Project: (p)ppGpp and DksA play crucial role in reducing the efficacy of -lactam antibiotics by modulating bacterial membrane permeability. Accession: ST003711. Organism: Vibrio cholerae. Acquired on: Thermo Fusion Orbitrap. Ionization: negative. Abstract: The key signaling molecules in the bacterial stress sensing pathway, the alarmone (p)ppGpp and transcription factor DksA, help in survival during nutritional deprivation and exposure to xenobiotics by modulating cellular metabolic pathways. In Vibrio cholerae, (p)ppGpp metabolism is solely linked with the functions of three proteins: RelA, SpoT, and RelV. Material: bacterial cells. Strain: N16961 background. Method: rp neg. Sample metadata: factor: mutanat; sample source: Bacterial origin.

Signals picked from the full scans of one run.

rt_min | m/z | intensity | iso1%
7.90 | 261.0003 | 5.0e3 | -
7.90 | 560.8866 | 4.2e3 | -
7.90 | 469.8402 | 4.1e3 | -
7.90 | 352.8537 | 3.8e3 | -
7.90 | 330.8995 | 3.6e3 | -
7.93 | 168.0302 | 1.1e4 | -
7.93 | 267.0100 | 5.9e3 | -
7.93 | 249.9050 | 5.5e3 | -
7.93 | 150.9467 | 4.4e3 | -
7.93 | 366.8751 | 4.4e3 | -
7.93 | 389.8923 | 3.8e3 | -
7.96 | 118.9923 | 5.6e3 | -
7.96 | 548.8739 | 5.1e3 | -
7.96 | 656.8856 | 5.1e3 | -
7.96 | 212.9982 | 4.3e3 | -
7.99 | 181.9174 | 9.9e3 | -
7.99 | 201.9061 | 8.2e3 | -
7.99 | 316.8748 | 7.1e3 | -
7.99 | 338.9888 | 4.1e3 | -
7.99 | 193.0353 | 3.8e3 | -
8.02 | 269.1033 | 2.1e4 | -
8.02 | 392.1832 | 1.3e4 | -
8.02 | 147.9628 | 1.2e4 | -
8.02 | 317.0068 | 1.1e4 | -
8.02 | 242.9898 | 8.4e3 | -
8.02 | 146.9873 | 6.4e3 | -
8.02 | 222.9836 | 6.0e3 | -
8.02 | 325.9884 | 5.8e3 | -
8.02 | 103.0035 | 5.1e3 | -
8.02 | 169.0081 | 4.7e3 | -
8.05 | 217.1082 | 1.7e4 | -
8.05 | 287.0325 | 1.4e4 | -
8.05 | 172.8301 | 1.2e4 | -
8.05 | 289.0120 | 1.1e4 | -
8.05 | 163.0400 | 8.8e3 | -
8.05 | 172.9578 | 7.9e3 | -
8.05 | 224.9992 | 7.8e3 | -
8.05 | 230.9000 | 6.7e3 | -
8.05 | 151.0399 | 6.1e3 | -
8.05 | 370.8867 | 6.0e3 | -
8.05 | 155.0712 | 5.9e3 | -
8.05 | 142.9960 | 5.2e3 | -
8.05 | 372.9942 | 5.0e3 | -
8.08 | 121.9439 | 3.6e4 | -
8.08 | 216.9930 | 1.9e4 | -
8.08 | 223.0200 | 1.9e4 | -
8.08 | 236.9793 | 1.7e4 | -
8.08 | 175.9687 | 1.7e4 | -
8.08 | 152.9968 | 1.5e4 | -
8.08 | 285.0006 | 9.4e3 | -
8.08 | 159.0073 | 8.1e3 | -
8.08 | 284.9805 | 7.2e3 | -
8.08 | 233.0043 | 6.6e3 | -
8.08 | 182.8966 | 6.3e3 | -
8.08 | 456.8617 | 5.7e3 | -
8.08 | 315.8777 | 5.3e3 | -
8.11 | 153.0556 | 1.7e4 | -
8.11 | 349.0132 | 1.4e4 | -
8.11 | 292.0064 | 1.0e4 | -
8.11 | 178.9489 | 9.0e3 | -
8.11 | 154.9924 | 8.3e3 | -
8.11 | 554.8909 | 6.3e3 | -
8.11 | 260.0046 | 6.3e3 | -
8.14 | 183.0050 | 1.5e4 | -
8.14 | 185.0819 | 1.0e4 | -
8.14 | 346.9973 | 7.3e3 | -
8.14 | 227.9668 | 6.3e3 | -
8.14 | 236.9993 | 6.3e3 | -
8.14 | 364.9879 | 5.9e3 | -
8.14 | 361.9695 | 4.8e3 | -
8.17 | 286.9962 | 2.4e4 | -
8.17 | 294.9823 | 2.3e4 | -
8.17 | 230.9873 | 1.8e4 | -
8.17 | 221.0043 | 1.3e4 | -
8.17 | 162.9987 | 9.4e3 | -
8.17 | 193.0093 | 9.2e3 | -
8.17 | 269.0056 | 8.7e3 | -
8.17 | 224.9793 | 6.7e3 | -
8.17 | 98.0245 | 6.4e3 | -
8.17 | 316.0064 | 4.5e3 | -
8.20 | 411.8813 | 1.1e4 | -
8.20 | 254.9899 | 1.0e4 | -
8.20 | 257.0056 | 8.8e3 | -
8.20 | 142.9924 | 7.2e3 | -
8.20 | 521.8550 | 6.5e3 | -
8.20 | 640.8398 | 4.5e3 | -
8.23 | 173.0031 | 9.2e3 | -
8.23 | 213.0156 | 8.8e3 | -
8.23 | 530.8665 | 8.6e3 | -
8.23 | 291.9864 | 8.1e3 | -
8.23 | 237.0357 | 6.8e3 | -
8.23 | 214.9534 | 6.3e3 | -
8.23 | 275.0160 | 6.2e3 | -
8.23 | 480.8864 | 6.1e3 | -
8.23 | 382.9986 | 5.6e3 | -
8.23 | 295.1223 | 4.4e3 | -
8.26 | 134.0471 | 2.8e4 | -
8.26 | 368.8898 | 2.0e4 | -
8.26 | 531.8837 | 1.3e4 | -
8.26 | 418.9160 | 1.2e4 | -
